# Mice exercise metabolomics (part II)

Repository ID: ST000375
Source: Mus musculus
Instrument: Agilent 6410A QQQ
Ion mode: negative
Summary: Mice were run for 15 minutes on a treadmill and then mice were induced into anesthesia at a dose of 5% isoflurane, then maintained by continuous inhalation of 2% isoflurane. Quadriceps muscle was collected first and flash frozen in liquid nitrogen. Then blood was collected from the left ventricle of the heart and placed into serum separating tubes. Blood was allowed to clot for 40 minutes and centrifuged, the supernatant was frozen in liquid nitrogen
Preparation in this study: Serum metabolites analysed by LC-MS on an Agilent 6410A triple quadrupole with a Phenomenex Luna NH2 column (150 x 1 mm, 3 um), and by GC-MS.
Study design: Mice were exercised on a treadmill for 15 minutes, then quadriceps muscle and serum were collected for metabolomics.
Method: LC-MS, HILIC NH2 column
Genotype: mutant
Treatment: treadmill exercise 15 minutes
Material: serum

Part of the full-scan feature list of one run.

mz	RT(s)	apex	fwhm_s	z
352.857	1527	7.9e2	12	-
132.941	1528	8.5e2	37	-
397.869	1529	1.2e3	54	-
1040.037	1529	8.6e2	139	-
325.023	1529	8.3e2	21	-
380.905	1530	8.6e2	12	-
174.958	1531	2.5e3	48	-
338.901	1531	1.5e3	23	-
155.951	1531	1.4e3	12	-
442.871	1531	9.8e2	51	-
230.922	1531	8.1e2	16	-
191.023	1532	1.1e3	33	-
261.059	1533	1.0e3	9	-
997.013	1533	9.3e2	167	-
197.811	1534	1.6e3	45	-
255.827	1536	9.7e2	16	-
257.826	1537	8.6e2	7	-
370.873	1537	8.0e2	58	-
230.920	1538	9.8e2	82	-
518.848	1538	8.8e2	16	-
276.935	1539	1.4e3	92	-
398.866	1539	9.9e2	25	-
155.953	1540	1.4e3	15	-
313.911	1540	1.3e3	40	-
193.059	1540	8.0e2	30	-
156.951	1542	1.3e3	18	-
272.890	1543	1.3e3	7	-
261.065	1543	1.3e3	6	-
352.859	1543	1.0e3	14	-
290.911	1543	9.4e2	13	-
439.876	1543	8.8e2	19	-
233.930	1544	3.1e3	11	-
230.923	1544	1.0e3	10	-
299.825	1544	7.9e2	19	-
958.965	1545	9.0e2	9	-
209.938	1547	1.7e3	52	-
338.904	1547	1.6e3	7	-
306.080	1547	1.5e3	76	-
261.058	1547	1.0e3	15	-
194.938	1547	8.3e2	13	-
